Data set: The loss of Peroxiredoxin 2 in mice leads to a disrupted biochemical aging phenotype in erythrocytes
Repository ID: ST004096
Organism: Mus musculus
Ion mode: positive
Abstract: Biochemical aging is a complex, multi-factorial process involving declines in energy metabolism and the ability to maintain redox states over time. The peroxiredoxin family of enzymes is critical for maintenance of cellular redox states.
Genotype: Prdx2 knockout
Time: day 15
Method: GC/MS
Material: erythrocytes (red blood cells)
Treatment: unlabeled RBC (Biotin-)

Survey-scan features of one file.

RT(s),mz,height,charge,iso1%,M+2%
721,280.8,8.0e4,-,-,-
722,211.4,9.5e4,-,-,-
722,206.5,1.1e5,-,-,-
722,149.1,7.7e4,-,-,-
723,81.2,1.1e5,-,-,-
723,79.1,8.5e4,-,-,-
723,337.4,6.7e4,-,-,-
723,67.9,7.0e4,-,-,-
723,150.2,6.4e4,-,-,-
724,132.5,7.1e4,-,-,-
724,71.1,8.6e4,-,-,-
724,338.5,7.5e4,-,-,-
724,98.2,7.1e4,-,-,-
724,201.4,6.7e4,-,-,-
724,267.2,6.4e4,-,-,-
724,339.3,2.4e5,-,-,-
724,145.2,2.3e5,-,-,-
724,69.1,2.0e5,-,-,-
724,95.1,1.7e5,-,-,-
724,54.1,1.2e5,-,-,-
724,68.2,1.2e5,-,-,-
724,340.5,1.2e5,-,-,-
724,96.1,1.2e5,-,-,-
724,83.2,1.0e5,-,-,-
724,77.0,9.0e4,-,-,-
724,84.1,8.8e4,-,-,-
724,131.1,8.8e4,-,-,-
724,110.2,8.4e4,-,-,-
724,57.2,6.9e4,-,-,-
724,97.1,6.8e4,-,-,-
724,222.2,6.4e4,-,-,-
724,74.1,1.7e5,-,-,-
724,67.1,1.7e5,-,-,-
724,133.2,1.0e5,-,-,-
724,93.0,7.3e4,-,-,-
724,70.1,6.3e4,-,-,-
725,128.7,1.1e5,-,-,-
725,205.3,7.8e4,-,-,-
725,148.3,6.4e4,-,-,-
725,193.1,6.6e4,-,-,-
726,339.6,6.8e4,-,-,-
726,146.6,1.5e5,-,-,-
727,148.1,6.4e4,-,-,-
727,205.7,6.3e4,-,-,-
728,206.7,1.9e5,-,-,-
728,148.9,7.2e4,-,-,-
729,66.2,6.3e4,-,-,-
729,340.5,1.3e5,-,-,-
729,313.3,6.5e4,-,-,-
730,74.2,2.5e5,-,-,-
730,131.1,2.3e5,-,-,-
730,72.1,2.2e5,-,-,-
730,69.1,2.1e5,-,-,-
730,57.1,2.0e5,-,-,-
730,116.2,1.5e5,-,-,-
730,133.1,1.5e5,-,-,-
730,201.1,1.4e5,-,-,-
730,56.1,1.2e5,-,-,-
730,81.1,1.2e5,-,-,-
730,130.1,1.1e5,-,-,-
730,67.1,1.1e5,-,-,-
730,82.9,1.0e5,-,-,-
730,134.2,9.2e4,-,-,-
730,71.1,9.1e4,-,-,-
730,143.4,7.6e4,-,-,-
730,59.1,7.5e4,-,-,-
730,97.1,7.4e4,-,-,-
730,83.3,8.7e4,-,-,-
730,95.1,6.8e4,-,-,-
730,85.3,6.5e4,-,-,-
730,206.3,1.1e5,-,-,-
730,280.9,8.7e4,-,-,-
731,299.0,1.0e5,-,-,-
732,145.9,8.0e4,-,-,-
732,144.3,2.4e5,-,-,-
732,117.4,7.2e4,-,-,-
732,116.1,2.5e5,-,-,-
732,174.2,1.6e5,-,-,-
732,156.2,1.5e5,-,-,-
732,160.1,1.4e5,-,-,-
732,172.1,9.1e4,-,-,-
732,175.2,7.9e4,-,-,-
732,115.0,7.7e4,-,-,-
732,145.2,6.8e4,-,-,-
732,143.9,1.1e5,-,-,-
734,299.1,9.2e4,1,28,17
734,72.2,8.6e4,-,-,-
734,68.9,6.8e4,-,-,-
736,205.8,7.3e4,-,-,-
737,341.2,6.8e4,-,-,-
738,191.2,9.4e4,-,-,-
738,55.1,7.1e4,-,-,-
738,133.1,8.0e4,-,-,-
738,206.5,1.1e5,-,-,-
739,93.0,6.9e4,-,-,-
739,96.1,8.7e4,-,-,-
740,72.2,7.5e4,-,-,-
742,204.1,2.3e5,-,-,-
742,77.1,7.2e4,-,-,-
742,72.3,6.8e4,-,-,-
742,217.1,7.7e4,-,-,-
742,205.3,8.6e4,-,-,-
742,96.2,7.7e4,-,-,-
742,57.2,6.7e4,-,-,-
743,328.4,8.7e4,-,-,-
743,193.0,1.1e5,-,-,-
744,206.2,6.7e4,-,-,-
745,77.1,1.3e5,-,-,-
745,89.4,1.2e5,-,-,-
745,69.1,1.1e5,-,-,-
745,148.1,7.8e4,-,-,-
745,54.2,6.3e4,-,-,-
745,55.2,2.6e5,-,-,-
745,71.2,2.3e5,-,-,-
745,78.1,2.0e5,-,-,-
745,56.2,1.4e5,-,-,-
745,119.2,1.3e5,1,15,-
745,104.2,1.3e5,-,-,-
745,117.2,1.2e5,-,-,-
745,118.3,9.8e4,-,-,-
745,97.1,9.8e4,-,-,-
745,85.1,9.6e4,-,-,-
745,134.2,8.5e4,-,-,-
745,96.2,8.3e4,-,-,-
745,106.1,8.0e4,-,-,-
745,79.1,7.7e4,-,-,-
745,70.0,6.4e4,-,-,-
745,298.5,6.4e4,-,-,-
745,68.2,6.3e4,-,-,-
745,75.5,1.1e5,-,-,-
745,65.1,1.0e5,-,-,-
746,282.3,6.3e4,-,-,-
746,147.3,2.6e5,-,-,-
746,315.1,7.2e4,-,-,-
747,133.1,8.9e4,-,-,-
747,267.2,6.5e4,-,-,-
748,341.3,6.7e4,-,-,-
748,95.8,7.0e4,-,-,-
749,191.1,7.4e4,-,-,-
749,221.2,7.2e4,-,-,-
750,86.2,8.1e4,-,-,-
751,204.7,1.1e5,-,-,-
751,280.7,8.0e4,-,-,-
751,92.8,6.6e4,-,-,-
751,204.4,1.6e5,-,-,-
751,217.3,1.4e5,1,19,-
751,206.4,1.2e5,-,-,-
751,205.4,1.1e5,-,-,-
751,267.1,7.7e4,-,-,-
751,203.8,7.0e4,-,-,-
751,191.2,1.3e5,-,-,-
751,217.1,1.1e5,-,-,-
751,117.0,7.1e4,-,-,-
753,95.1,7.5e4,-,-,-
754,191.2,8.3e4,-,-,-
754,264.3,8.8e4,-,-,-
754,83.3,6.4e4,-,-,-
755,56.1,1.1e5,-,-,-
755,57.1,1.1e5,-,-,-
755,265.2,1.0e5,1,28,-
755,97.2,7.8e4,-,-,-
755,193.1,7.2e4,-,-,-
755,98.1,7.1e4,-,-,-
755,135.1,7.0e4,-,-,-
755,84.2,6.9e4,-,-,-
755,69.1,1.7e5,-,-,-
755,96.1,1.1e5,-,-,-
755,146.2,8.0e4,-,-,-
755,206.1,7.5e4,-,-,-
755,265.5,7.3e4,-,-,-
755,68.6,6.3e4,-,-,-
756,67.2,2.1e5,-,-,-
756,91.1,2.0e5,-,-,-
756,93.1,1.9e5,-,-,-
756,80.1,1.6e5,-,-,-
756,106.1,1.5e5,-,-,-
756,129.1,1.3e5,-,-,-
756,66.3,1.1e5,-,-,-
756,105.4,1.0e5,-,-,-
756,131.1,9.5e4,-,-,-
756,81.1,9.4e4,-,-,-
756,107.3,8.7e4,-,-,-
756,120.0,8.7e4,-,-,-
756,91.9,8.5e4,-,-,-
756,71.0,7.8e4,-,-,-
756,132.2,6.7e4,-,-,-
756,177.2,6.3e4,-,-,-
756,117.1,2.1e5,-,-,-
756,133.1,1.6e5,-,-,-
756,74.1,1.5e5,-,-,-
756,55.1,1.5e5,-,-,-
756,92.3,1.1e5,-,-,-
756,78.0,1.1e5,-,-,-
756,119.2,1.0e5,-,-,-
756,104.9,9.5e4,-,-,-
756,94.2,9.3e4,-,-,-
756,148.1,8.4e4,-,-,-
756,130.2,7.4e4,-,-,-
756,144.9,7.3e4,-,-,-
756,65.1,7.0e4,-,-,-
